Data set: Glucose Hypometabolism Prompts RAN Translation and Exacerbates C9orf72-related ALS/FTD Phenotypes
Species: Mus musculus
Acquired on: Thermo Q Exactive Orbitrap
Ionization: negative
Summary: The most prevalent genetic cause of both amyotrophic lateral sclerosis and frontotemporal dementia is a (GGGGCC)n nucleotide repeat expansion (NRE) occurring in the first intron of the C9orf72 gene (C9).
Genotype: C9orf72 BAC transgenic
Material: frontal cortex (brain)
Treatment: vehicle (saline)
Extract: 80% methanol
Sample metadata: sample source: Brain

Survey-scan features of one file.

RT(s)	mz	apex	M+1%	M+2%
751	240.970	2.4e4	-	-
753	122.025	2.0e5	-	-
753	221.066	1.2e5	-	-
753	510.859	1.2e5	-	-
753	154.087	4.8e4	-	-
753	88.988	4.7e4	-	-
753	786.223	4.1e4	-	-
753	87.045	3.3e4	-	-
753	180.030	2.4e4	-	-
754	252.992	2.4e5	-	-
754	261.028	1.6e5	-	-
754	135.945	1.2e5	-	-
754	289.115	1.0e5	-	-
754	216.013	9.6e4	-	-
754	302.056	9.3e4	-	-
754	189.051	9.1e4	-	-
754	867.249	7.9e4	-	-
754	363.037	7.6e4	-	-
754	534.804	4.9e4	-	-
754	137.940	4.3e4	-	-
754	215.994	4.1e4	-	-
754	171.020	3.6e4	-	-
754	342.983	3.4e4	-	-
754	706.812	3.2e4	-	-
754	350.969	3.2e4	-	-
754	167.046	3.2e4	-	-
754	158.126	3.1e4	-	-
754	284.267	2.9e4	-	-
754	159.965	2.7e4	-	-
754	112.015	2.7e4	-	-
754	185.057	2.6e4	-	-
754	169.050	2.3e4	-	-
755	190.018	8.2e4	-	-
755	218.013	4.6e4	-	-
755	198.959	4.2e4	-	-
755	188.056	3.4e4	-	-
755	296.982	3.4e4	-	-
755	261.038	2.9e4	-	-
755	387.092	2.5e4	-	-
755	204.999	2.4e4	-	-
755	179.976	2.2e4	-	-
756	103.040	1.7e5	-	-
756	818.762	6.4e4	56	-
756	251.996	5.9e4	-	-
756	849.274	4.2e4	-	-
756	867.751	3.9e4	-	-
756	115.015	3.5e4	-	-
756	119.030	3.3e4	-	-
756	117.075	3.1e4	-	-
756	532.841	3.0e4	-	-
756	630.817	2.5e4	-	-
756	128.072	2.5e4	-	-
756	262.093	2.5e4	-	-
756	119.001	2.4e4	-	-
756	410.954	2.3e4	-	-
756	172.098	2.0e4	-	-
758	356.999	2.7e5	8	-
758	196.895	2.6e5	-	-
758	304.991	8.1e4	-	-
758	147.076	4.5e4	-	-
758	454.976	4.0e4	-	-
758	314.993	3.2e4	-	-
758	138.031	3.1e4	-	-
758	185.118	2.9e4	-	-
758	444.091	2.8e4	-	-
758	137.986	2.8e4	-	-
758	163.003	2.4e4	-	-
758	549.112	2.1e4	-	-
759	170.997	1.8e5	-	-
759	279.566	1.1e5	24	-
759	848.271	9.8e4	74	-
759	259.013	8.4e4	-	-
759	139.007	7.2e4	-	-
759	632.781	3.0e4	-	-
759	150.019	2.8e4	-	-
759	245.012	2.7e4	-	-
759	96.987	2.4e4	-	-
759	157.014	2.3e4	-	-
760	312.977	5.7e4	-	-
760	89.021	3.8e4	-	-
760	238.892	3.3e4	-	-
760	287.995	3.3e4	-	-
760	436.827	2.2e4	-	-
760	189.040	2.0e4	-	-
761	818.261	8.0e4	45	-
761	96.961	4.5e4	-	-
761	458.853	3.5e4	-	-
763	432.856	7.6e4	-	-
763	948.275	4.8e4	63	-
763	197.895	3.4e4	-	-
763	139.051	3.2e4	-	-
763	930.802	2.6e4	-	-
763	286.963	2.4e4	-	-
763	151.026	2.3e4	-	-
763	402.080	2.1e4	-	-
763	244.022	2.1e4	-	-
763	364.944	2.1e4	-	-
764	273.007	2.5e5	12	-
764	266.967	1.5e5	-	-
764	899.287	1.1e5	69	-
764	96.945	7.1e4	-	-
764	296.978	4.4e4	-	-
764	172.025	3.4e4	-	-
764	335.879	3.3e4	-	-
764	128.040	2.8e4	-	-
764	336.876	2.2e4	-	-
765	929.298	1.0e5	65	-
765	89.002	2.6e4	-	-
765	378.886	2.5e4	-	-
765	163.015	2.0e4	-	-
767	199.001	4.8e4	-	-
767	260.025	4.3e4	-	-
767	209.019	2.2e4	-	-
768	474.812	4.3e4	-	-
768	506.968	2.7e4	-	-
768	604.945	2.1e4	-	-
769	484.986	8.9e4	-	-
769	900.290	4.1e4	-	-
769	119.039	3.7e4	-	-
769	579.073	3.5e4	-	-
769	408.992	2.9e4	-	-
769	119.069	2.4e4	-	-
769	508.931	2.3e4	-	-
770	160.025	2.2e5	-	-
770	352.890	1.2e5	-	-
770	314.064	5.8e4	-	-
770	497.055	4.5e4	-	-
770	239.023	3.6e4	-	-
770	222.008	2.9e4	-	-
770	256.236	2.7e4	-	-
770	132.868	2.6e4	-	-
770	178.050	2.3e4	-	-
772	435.119	3.0e5	17	-
772	446.976	1.0e5	-	-
772	241.059	7.0e4	-	-
772	283.987	3.8e4	-	-
772	190.036	3.1e4	-	-
772	328.937	3.0e4	-	-
772	341.072	2.9e4	-	-
772	526.942	2.9e4	-	-
772	128.030	2.7e4	-	-
772	149.944	2.4e4	-	-
772	241.002	2.3e4	-	-
772	325.077	2.1e4	-	-
773	454.838	3.5e4	-	-
773	434.864	3.2e4	-	-
773	533.096	2.8e4	-	-
773	152.046	2.1e4	-	-
774	319.043	2.2e5	11	-
774	236.903	1.9e5	-	-
774	394.846	1.7e5	11	-
774	417.020	8.1e4	-	-
774	980.313	7.4e4	91	-
774	255.913	6.8e4	-	-
774	367.010	3.8e4	-	-
774	150.056	3.6e4	-	-
774	212.075	2.3e4	-	-
774	330.953	2.2e4	-	-
774	193.014	2.1e4	-	-
774	130.998	2.0e4	-	-
774	299.863	2.0e4	-	-
776	220.046	4.6e4	-	-
776	331.984	4.6e4	-	-
776	202.943	4.6e4	-	-
776	298.931	2.8e4	-	-
776	204.938	2.3e4	-	-
776	200.056	2.1e4	-	-
776	454.813	2.1e4	-	-
777	256.910	5.2e4	-	-
777	296.869	5.1e4	-	-
777	256.917	3.1e4	-	-
777	280.909	2.5e4	-	-
777	227.032	2.5e4	-	-
778	122.025	1.8e5	-	-
778	374.846	1.1e5	17	-
778	332.890	8.4e4	-	-
778	523.057	7.2e4	-	-
778	272.924	6.4e4	-	-
778	390.954	5.2e4	-	-
778	350.901	5.0e4	-	-
778	161.009	4.8e4	-	-
778	410.867	4.8e4	-	-
778	336.887	4.4e4	-	-
778	229.954	4.3e4	-	-
778	254.919	2.5e4	-	-
778	205.035	2.4e4	-	-
778	337.995	2.3e4	-	-
778	231.949	2.1e4	-	-
778	294.880	2.0e4	-	-
780	240.018	2.0e5	7	20
780	234.913	1.7e5	-	-
780	312.891	1.7e5	-	-
780	392.857	1.1e5	-	-
780	181.014	8.9e4	-	-
780	315.879	6.4e4	-	-
780	348.912	6.0e4	-	-
780	307.151	5.9e4	-	-
780	346.947	4.4e4	-	-
780	253.924	3.8e4	-	-
780	316.876	3.6e4	-	-
780	274.872	3.3e4	-	-
780	276.895	3.0e4	-	-
780	313.004	2.6e4	-	-
780	434.813	2.4e4	-	-
780	358.887	2.3e4	-	-
780	313.890	2.3e4	-	-
780	372.857	2.2e4	-	-
780	270.935	2.0e4	-	-
781	338.988	3.0e5	7	-
781	330.901	1.7e5	18	-
781	390.868	4.8e4	-	-
781	408.879	4.7e4	-	-
781	271.033	4.4e4	-	-
781	356.861	3.8e4	-	-
781	272.883	2.9e4	-	-
781	242.991	2.1e4	-	-
781	470.834	2.1e4	-	-
781	295.067	2.0e4	-	-
782	194.906	7.3e4	-	-
782	210.008	6.6e4	-	-
782	398.955	4.1e4	-	-
782	414.977	2.9e4	-	-
782	255.995	2.4e4	-	-
782	372.970	2.1e4	-	-
782	172.098	2.1e4	-	-
783	125.900	5.5e4	-	-
783	210.992	5.0e4	-	-
783	119.039	4.6e4	-	-
783	384.957	2.6e4	-	-
783	209.009	2.5e4	-	-
785	127.003	6.9e4	-	-
785	157.087	6.0e4	-	-
785	308.968	5.8e4	-	-
785	341.011	2.6e4	-	-
786	272.947	1.1e5	-	-
786	558.004	3.0e4	-	-
787	71.014	2.7e5	-	-
787	168.991	1.6e5	-	-
787	315.957	7.0e4	-	-
787	440.027	2.9e4	-	-
787	127.076	2.0e4	-	-
788	144.030	6.3e4	-	-
788	127.040	5.7e4	-	-
788	127.897	3.4e4	-	-
788	176.035	2.6e4	-	-
788	140.046	2.3e4	-	-
790	238.977	9.9e4	-	-
790	133.028	8.1e4	-	-
790	133.003	8.1e4	-	-
790	725.108	6.8e4	-	-
790	247.166	5.5e4	-	-
790	150.002	3.7e4	-	-
790	237.981	3.4e4	-	-
790	157.062	2.7e4	-	-
791	460.027	2.4e5	14	-
791	132.804	1.2e5	-	-
791	133.226	1.0e5	-	-
791	72.993	8.1e4	-	-
791	151.040	7.5e4	-	-
791	171.103	6.4e4	-	-
791	152.035	6.4e4	-	-
791	303.012	6.3e4	-	-
791	141.019	6.0e4	-	-
791	348.025	4.9e4	-	-
791	579.986	3.7e4	-	-
792	267.035	1.2e5	-	-
792	146.025	7.8e4	-	-
792	482.009	6.8e4	-	-
792	215.017	6.3e4	-	-
792	166.051	5.4e4	-	-
792	496.072	3.8e4	-	-
792	119.001	2.8e4	-	-
793	464.946	1.5e5	23	-
793	384.032	1.1e5	-	-
793	469.203	1.1e5	-	-
793	252.973	8.2e4	-	-
793	289.017	6.0e4	-	-
793	290.981	5.3e4	-	-
793	518.054	2.9e4	-	-
795	349.021	2.2e5	13	-
795	133.006	2.0e5	-	-
795	137.036	1.1e5	-	-
795	159.010	5.0e4	-	-
795	152.071	3.4e4	-	-
795	138.056	3.3e4	-	-
795	333.027	3.3e4	-	-
795	351.038	3.1e4	-	-
796	125.900	7.6e4	-	-
796	401.029	3.7e4	-	-
797	143.071	6.4e4	-	-
797	393.044	6.2e4	-	-
797	479.007	3.1e4	-	-
797	139.040	2.6e4	-	-
797	143.021	2.2e4	-	-
797	116.043	2.2e4	-	-
798	242.997	2.4e5	12	-
798	102.056	2.1e5	-	-
798	394.930	9.7e4	14	-
798	535.037	6.4e4	-	-
798	151.061	5.4e4	-	-
798	222.007	5.0e4	-	-
798	685.006	4.8e4	-	-
798	157.006	3.4e4	-	-
798	470.207	2.9e4	-	-
798	227.201	2.7e4	-	-
798	152.046	2.6e4	-	-
798	128.072	2.4e4	-	-
798	123.045	2.0e4	-	-
800	132.975	3.0e5	-	-
800	536.068	7.4e4	-	-
800	587.029	6.4e4	-	-
800	114.999	5.6e4	-	-
800	117.056	5.4e4	-	-
800	472.909	2.7e4	-	-
800	192.066	2.5e4	-	-
800	168.066	2.5e4	-	-
800	128.030	2.4e4	-	-
800	96.966	2.3e4	-	-
800	378.981	2.1e4	-	-
801	111.020	2.8e5	-	-
801	392.942	2.6e5	-	-
801	122.025	2.0e5	-	-
801	135.045	7.3e4	-	-
801	470.919	4.4e4	-	-
801	349.054	3.5e4	-	-
801	318.028	2.0e4	-	-
801	241.002	2.0e4	-	-
802	313.969	2.9e5	-	-
802	356.999	2.0e5	-	-
802	210.008	1.6e5	-	-
802	182.997	7.8e4	-	-
802	357.070	6.0e4	-	-
802	391.946	5.9e4	-	-
802	125.900	5.4e4	-	-
802	166.975	5.2e4	-	-
802	157.014	2.6e4	-	-
802	163.051	2.5e4	-	-
802	238.985	2.4e4	-	-
802	128.039	2.4e4	-	-
802	188.020	2.1e4	-	-
802	178.051	2.1e4	-	-
803	235.991	1.8e5	-	-
803	166.054	4.9e4	-	-
803	119.025	3.0e4	-	-
803	137.987	2.4e4	-	-
803	139.999	2.1e4	-	-
805	254.913	2.2e5	-	-
805	384.956	4.6e4	-	-
805	393.943	3.9e4	-	-
805	306.979	3.5e4	-	-
805	195.030	3.0e4	-	-
805	152.996	2.8e4	-	-
805	149.945	2.3e4	-	-
805	374.846	2.0e4	-	-
805	332.976	2.0e4	-	-
806	119.030	3.3e4	-	-
806	198.918	2.9e4	-	-
806	112.023	2.3e4	-	-
806	272.924	2.1e4	-	-
807	336.887	2.6e4	-	-
807	130.039	2.4e4	-	-
807	742.068	2.3e4	-	-
807	125.047	2.2e4	-	-
807	193.035	2.1e4	-	-
809	395.047	5.9e4	-	-
809	147.946	5.2e4	-	-
809	276.895	3.0e4	-	-
810	373.065	3.0e5	13	-
810	165.019	1.9e5	11	-
810	105.019	1.6e5	-	-
810	189.004	1.1e5	-	-
810	146.009	3.2e4	-	-
810	417.029	2.5e4	-	-
811	297.070	1.1e5	-	-
811	402.995	6.2e4	-	-
811	415.021	6.0e4	-	-
811	196.895	3.5e4	-	-
811	300.039	3.0e4	-	-
811	128.040	2.5e4	-	-
812	194.997	1.3e5	-	-
812	505.988	7.7e4	-	-
812	257.078	3.2e4	-	-
815	314.880	9.8e4	-	-
815	535.118	4.9e4	-	-
815	318.094	4.2e4	-	-
815	236.903	2.7e4	-	-
816	170.997	1.2e5	-	-
816	225.985	8.7e4	-	-
816	127.003	6.4e4	-	-
816	341.025	5.6e4	-	-
816	139.007	4.5e4	-	-
816	416.965	3.9e4	-	-
816	378.981	3.6e4	-	-
816	519.052	3.0e4	-	-
816	138.953	2.0e4	-	-
818	341.072	1.5e5	15	-
818	414.977	1.2e5	-	-
818	432.987	3.5e4	-	-
818	318.989	3.2e4	-	-
818	201.965	3.1e4	-	-
